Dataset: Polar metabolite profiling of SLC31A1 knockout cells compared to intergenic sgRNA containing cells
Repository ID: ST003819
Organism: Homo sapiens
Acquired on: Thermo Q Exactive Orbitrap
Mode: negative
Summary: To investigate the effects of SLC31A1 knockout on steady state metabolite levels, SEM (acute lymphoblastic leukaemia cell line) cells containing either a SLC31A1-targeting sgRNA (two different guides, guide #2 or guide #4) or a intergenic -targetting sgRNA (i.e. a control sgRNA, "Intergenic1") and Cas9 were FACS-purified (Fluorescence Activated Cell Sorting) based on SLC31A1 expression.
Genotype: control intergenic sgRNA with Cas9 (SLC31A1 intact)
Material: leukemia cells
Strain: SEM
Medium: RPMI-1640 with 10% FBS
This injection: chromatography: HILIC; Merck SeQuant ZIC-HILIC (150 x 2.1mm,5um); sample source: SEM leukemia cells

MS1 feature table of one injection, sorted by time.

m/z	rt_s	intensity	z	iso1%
210.005	828	1.0e6	1	10
175.025	828	5.0e5	-	-
122.025	828	3.7e5	-	-
251.041	828	2.6e5	-	-
381.068	828	1.8e5	-	-
290.024	828	1.7e5	-	-
159.528	829	1.7e5	-	-
110.025	830	4.2e5	-	-
216.051	830	3.3e5	-	-
284.041	830	2.7e5	-	-
240.051	831	1.7e6	1	11
342.045	831	7.1e5	1	13
292.031	831	3.9e5	-	-
285.036	831	3.1e5	-	-
189.041	831	2.8e5	-	-
287.005	832	1.5e6	1	13
145.014	832	1.0e6	1	5
170.994	832	1.7e5	-	-
332.034	832	1.7e5	-	-
345.047	834	5.4e5	-	-
101.024	834	5.4e5	-	-
385.042	834	3.1e5	-	-
431.047	835	2.9e5	-	-
328.031	835	2.2e5	-	-
445.062	835	2.2e5	-	-
381.032	835	1.8e5	-	-
331.031	836	1.1e6	-	-
343.031	836	5.1e5	1	13
293.015	836	3.3e5	-	-
373.042	837	1.9e6	1	14
317.015	837	5.7e5	1	16
217.035	837	4.7e5	-	-
377.037	837	3.6e5	-	-
433.063	837	3.0e5	-	-
383.026	837	2.7e5	-	-
112.988	837	2.6e5	-	-
487.073	837	1.9e5	-	-
299.005	837	1.8e5	-	-
355.052	838	6.3e5	1	8
323.026	838	5.2e5	-	-
282.026	838	3.5e5	-	-
283.010	840	4.6e5	-	-
198.989	841	7.9e5	1	10
419.047	842	9.0e5	1	17
154.998	842	3.4e5	-	-
365.037	842	2.9e5	-	-
113.024	842	2.7e5	-	-
263.004	843	2.4e5	-	-
334.042	844	1.3e6	1	11
345.010	844	5.5e5	1	15
427.052	844	1.9e5	-	-
437.058	847	1.0e6	1	17
285.025	847	5.5e5	-	-
361.042	848	6.1e5	-	-
295.031	848	5.1e5	-	-
333.047	849	8.4e5	1	10
449.058	849	2.7e5	-	-
358.042	849	2.2e5	-	-
237.025	850	3.3e5	-	-
407.047	850	2.9e5	-	-
315.047	851	5.1e5	-	-
281.015	851	2.0e5	-	-
247.010	853	6.0e5	1	12
321.026	855	1.6e5	-	-
522.073	856	3.3e5	-	-
112.004	856	3.0e5	-	-
197.009	857	1.0e6	-	-
151.004	857	7.7e5	1	9
339.036	857	1.7e5	-	-
243.015	858	9.0e5	1	10
131.083	858	6.0e5	-	-
173.105	860	1.9e6	1	7
123.009	860	5.2e5	-	-
295.010	860	2.3e5	-	-
252.999	860	2.3e5	-	-
195.086	860	1.6e5	-	-
409.063	861	3.1e5	-	-
219.015	861	3.1e5	-	-
138.093	862	2.2e5	-	-
183.113	863	8.9e5	-	-
387.021	863	4.4e5	-	-
325.041	863	2.9e5	-	-
259.010	864	8.3e5	1	10
289.020	865	1.5e6	-	-
212.020	865	6.8e5	1	8
401.036	867	5.4e5	1	14
273.025	868	1.2e6	-	-
242.031	869	3.0e5	-	-
256.010	869	1.9e5	-	-
270.026	870	4.5e5	1	16
173.009	871	5.6e5	-	-
298.021	871	3.5e5	-	-
227.020	874	1.4e6	1	11
181.014	875	1.7e6	-	-
240.999	876	9.2e5	-	-
240.015	876	2.5e5	-	-
196.025	878	2.0e5	-	-
329.052	880	5.4e5	1	16
329.015	880	3.6e5	1	14
327.036	880	3.4e5	-	-
241.035	880	3.4e5	-	-
444.025	880	2.0e5	1	35
182.018	880	1.7e5	-	-
463.054	880	1.6e5	-	-
302.016	882	1.1e6	1	12
214.000	883	2.9e5	-	-
170.010	883	2.6e5	-	-
213.004	884	4.8e5	-	-
359.062	884	2.1e5	-	-
275.052	884	1.9e5	-	-
196.976	884	1.6e5	-	-
225.999	887	8.7e5	1	11
150.020	888	1.8e5	-	-
305.015	889	4.2e5	-	-
194.010	889	1.8e5	-	-
275.005	890	1.1e6	1	11
185.009	890	2.2e5	-	-
375.021	891	2.4e5	-	-
231.015	893	4.6e5	-	-
221.030	893	3.4e5	-	-
195.906	893	3.2e5	-	-
179.020	893	2.5e5	-	-
154.015	894	3.9e5	-	-
291.036	896	4.5e5	1	14
116.929	897	7.0e5	-	-
112.937	897	3.3e5	-	-
219.051	897	1.9e5	-	-
194.906	899	2.1e6	-	-
149.009	899	5.0e5	-	-
272.883	899	4.5e5	-	-
258.026	900	2.9e5	-	-
389.036	901	7.5e5	1	14
333.010	901	1.8e5	-	-
381.031	906	1.8e5	-	-
320.026	907	1.7e5	-	-
252.015	907	1.7e5	-	-
325.021	908	6.6e5	1	15
209.009	912	9.1e5	1	12
228.999	912	5.9e5	1	9
249.025	913	6.0e5	1	10
258.921	914	2.2e5	-	-
228.015	915	6.4e5	1	10
259.010	920	2.4e6	1	10
187.025	920	9.1e5	1	8
153.019	923	9.5e5	-	-
137.024	923	6.7e5	1	8
213.004	923	6.5e5	1	11
155.035	924	4.2e5	-	-
348.987	925	1.9e5	-	-
225.004	926	1.9e6	1	9
240.999	926	6.1e5	1	11
222.989	926	4.4e5	1	13
139.004	926	2.5e5	-	-
238.983	926	2.1e5	-	-
363.021	926	1.8e5	-	-
335.026	927	2.3e6	1	12
255.015	927	7.7e5	1	15
194.994	927	4.0e5	-	-
151.004	927	4.0e5	-	-
381.988	927	2.3e5	-	-
178.999	928	3.8e5	-	-
256.010	928	3.7e5	-	-
287.005	930	1.2e6	1	12
252.999	930	1.1e6	1	9
268.994	930	9.8e5	1	13
286.021	930	2.8e5	-	-
166.999	930	2.5e5	-	-
232.046	931	3.2e5	-	-
206.994	931	3.2e5	-	-
231.015	932	1.5e6	1	10
276.036	932	4.9e5	-	-
320.026	932	3.8e5	-	-
260.874	932	3.7e5	-	-
204.051	932	2.8e5	-	-
435.042	932	1.6e5	-	-
447.042	933	2.2e5	-	-
318.858	934	1.0e6	-	-
158.925	934	2.6e5	-	-
340.840	936	2.2e5	-	-
299.005	936	1.9e5	-	-
451.037	937	3.1e5	1	16
355.031	937	2.9e5	-	-
405.032	937	2.0e5	-	-
353.036	937	1.8e5	-	-
459.042	937	1.7e5	-	-
256.994	938	3.9e5	1	11
115.004	940	3.6e5	-	-
341.016	940	3.2e5	-	-
417.031	940	2.3e5	-	-
443.047	940	1.6e5	-	-
312.036	943	1.9e5	-	-
268.010	946	2.9e5	-	-
387.021	946	2.7e5	-	-
345.010	946	1.8e5	-	-
410.960	949	1.7e6	1	16
413.036	949	1.9e5	-	-
267.015	951	2.1e5	-	-
336.899	952	1.7e5	-	-
284.989	957	6.1e5	1	12
153.019	960	1.0e6	1	6
199.025	960	3.9e5	-	-
215.020	961	4.6e5	-	-
171.030	961	4.5e5	-	-
268.994	965	1.1e6	1	12
444.948	965	8.6e5	1	18
222.989	965	3.6e5	-	-
240.999	965	2.7e5	-	-
303.000	967	3.2e5	-	-
313.020	970	8.3e5	1	14
245.971	971	2.4e5	-	-
357.010	975	4.6e5	1	16
351.003	975	1.6e5	-	-
172.958	976	1.6e6	-	-
328.925	976	3.6e5	-	-
214.984	979	1.1e6	1	9
389.037	980	5.8e5	1	15
305.015	989	2.6e5	-	-
234.989	989	1.9e5	-	-
237.004	991	3.4e5	1	21
484.880	999	4.8e5	-	-
407.902	999	2.9e5	-	-
250.948	999	2.1e5	-	-
238.983	1003	1.7e5	-	-
170.997	1004	3.4e5	-	-
240.999	1006	4.8e5	1	9
408.899	1006	1.8e5	-	-
406.903	1010	1.4e6	-	-
314.886	1011	1.7e5	-	-
231.975	1016	5.1e5	-	-
135.945	1016	1.8e5	-	-
268.010	1021	4.7e5	1	18
292.892	1027	3.0e5	-	-
96.977	1032	2.9e5	-	-
310.902	1033	2.0e5	-	-
237.125	1038	5.2e5	1	14
293.176	1041	6.0e5	-	-
127.999	1041	2.0e5	-	-
155.947	1044	2.0e5	1	15
232.925	1048	1.0e6	-	-
96.977	1051	3.0e5	-	-
154.947	1052	1.9e6	-	-
173.958	1054	4.5e5	-	-
96.977	1054	3.0e5	-	-
233.924	1056	1.8e5	-	-
174.955	1057	2.7e5	-	-
127.999	1060	3.1e5	-	-
145.014	1062	4.8e5	1	7
129.019	1062	2.4e5	-	-
140.978	1066	2.8e5	-	-
266.929	1077	2.5e5	-	-
895.372	1077	2.3e5	-	-
122.962	1077	2.2e5	-	-
789.742	1077	1.8e5	-	-
162.904	1078	3.5e5	-	-
167.961	1078	3.2e5	-	-
91.639	1079	3.2e5	-	-
449.861	1079	2.8e5	-	-
162.951	1079	2.7e5	-	-
309.951	1079	2.5e5	-	-
720.769	1079	2.2e5	-	-
296.908	1080	8.3e5	-	-
802.743	1080	6.8e5	-	-
983.677	1080	3.8e5	-	-
185.976	1080	3.3e5	-	-
454.351	1080	3.2e5	-	-
313.917	1080	2.7e5	-	-
188.948	1080	2.3e5	-	-
349.390	1080	1.9e5	-	-
314.918	1080	1.7e5	-	-
229.935	1082	2.3e6	-	-
272.921	1082	2.3e6	-	-
666.282	1082	8.2e5	-	-
237.932	1082	4.6e5	-	-
296.919	1082	3.8e5	-	-
294.920	1082	3.3e5	-	-
269.958	1082	3.2e5	-	-
845.230	1082	3.2e5	2	95
315.402	1082	3.0e5	-	-
203.987	1082	2.1e5	-	-
838.732	1082	1.9e5	-	-
791.743	1083	1.8e6	-	-
277.925	1083	1.3e6	-	-
171.960	1083	1.1e6	-	-
560.317	1083	6.6e5	2	61
228.943	1083	6.1e5	-	-
767.418	1083	5.7e5	-	-
825.231	1083	5.4e5	-	-
190.955	1083	4.5e5	-	-
480.852	1083	3.8e5	-	-
229.024	1083	3.2e5	-	-
79.865	1083	2.6e5	-	-
408.884	1083	2.2e5	-	-
522.863	1083	2.1e5	-	-
228.842	1083	2.1e5	-	-
416.947	1083	2.0e5	-	-
732.429	1083	1.6e5	-	-
453.850	1084	2.2e6	-	-
144.975	1084	1.9e6	-	-
401.370	1084	1.8e6	-	-
908.712	1084	1.1e6	-	-
877.713	1084	9.8e5	-	-
270.942	1084	9.8e5	-	-
686.280	1084	8.1e5	2	57
754.087	1084	6.7e5	-	-
416.899	1084	6.2e5	-	-
792.245	1084	5.8e5	-	-
739.261	1084	5.6e5	2	79
789.408	1084	5.4e5	-	-
256.927	1084	4.7e5	-	-
950.693	1084	4.6e5	-	-
91.639	1084	4.6e5	-	-
134.973	1084	3.2e5	-	-
898.210	1084	3.1e5	-	-
164.978	1084	2.6e5	-	-
372.894	1084	2.5e5	-	-
246.898	1084	2.1e5	-	-
103.413	1084	2.1e5	-	-
402.884	1084	1.9e5	-	-
401.080	1084	1.7e5	-	-
771.748	1085	2.2e6	1	18
348.388	1085	2.0e6	2	68
652.791	1085	1.6e6	-	-
230.936	1085	1.6e6	-	-
204.971	1085	1.4e6	-	-
526.828	1085	1.1e6	-	-
758.758	1085	8.9e5	1	34
310.935	1085	8.8e5	-	-
633.296	1085	8.4e5	2	44
82.975	1085	8.3e5	-	-
376.907	1085	7.7e5	-	-
343.897	1085	7.4e5	-	-
897.708	1085	7.2e5	-	-
864.723	1085	7.2e5	-	-
970.688	1085	6.5e5	-	-
838.063	1085	5.1e5	-	-
482.871	1085	4.1e5	-	-
389.877	1085	3.7e5	-	-
707.773	1085	3.0e5	-	-
383.889	1085	2.3e5	-	-
590.815	1085	2.1e5	-	-
82.973	1085	2.1e5	-	-
225.968	1085	2.1e5	-	-
286.890	1085	1.7e5	-	-
368.384	1086	1.7e6	2	62
844.728	1086	1.3e6	1	23
484.850	1086	1.3e6	-	-
732.094	1086	8.6e5	-	-
654.789	1086	8.4e5	-	-
719.266	1086	7.0e5	-	-
772.249	1086	5.6e5	-	-
400.841	1086	4.8e5	-	-
580.313	1086	4.2e5	-	-
294.886	1086	4.1e5	-	-
400.890	1086	3.9e5	-	-
683.443	1086	3.9e5	3	63
124.001	1086	3.9e5	-	-
163.015	1086	3.8e5	-	-
696.776	1086	3.4e5	-	-
420.864	1086	3.2e5	-	-
122.963	1086	3.1e5	-	-
873.384	1086	2.8e5	-	-
767.753	1086	2.3e5	-	-
878.214	1086	2.2e5	2	70
468.855	1086	2.1e5	-	-
334.734	1086	2.0e5	-	-
692.784	1086	1.8e5	-	-
73.978	1086	1.7e5	-	-
613.301	1087	7.5e5	-	-
246.942	1087	6.7e5	-	-
228.944	1087	6.5e5	-	-
124.972	1087	3.1e5	-	-
228.839	1087	2.9e5	-	-
792.746	1087	2.7e5	-	-
156.955	1087	2.4e5	-	-
168.962	1087	2.2e5	-	-
306.922	1087	1.9e5	-	-
588.836	1087	1.9e5	-	-
180.926	1087	1.8e5	-	-
567.830	1087	1.7e5	-	-
295.907	1088	1.9e6	-	-
96.988	1088	1.9e6	-	-
362.891	1088	3.9e5	-	-
454.852	1088	2.7e5	-	-
601.805	1088	2.3e5	-	-
813.739	1088	2.2e5	-	-
653.796	1088	2.2e5	-	-
211.953	1088	2.2e5	-	-
122.971	1088	1.7e5	-	-
162.953	1090	7.4e5	-	-
295.405	1090	6.7e5	-	-
378.886	1090	3.1e5	-	-
150.962	1090	1.8e5	-	-
860.052	1091	3.9e5	-	-
719.099	1091	2.3e5	-	-
438.929	1091	2.1e5	-	-
754.422	1091	2.0e5	-	-
749.766	1091	1.9e5	-	-
489.853	1092	2.7e5	-	-
200.957	1093	1.7e5	-	-
825.062	1093	1.6e5	-	-
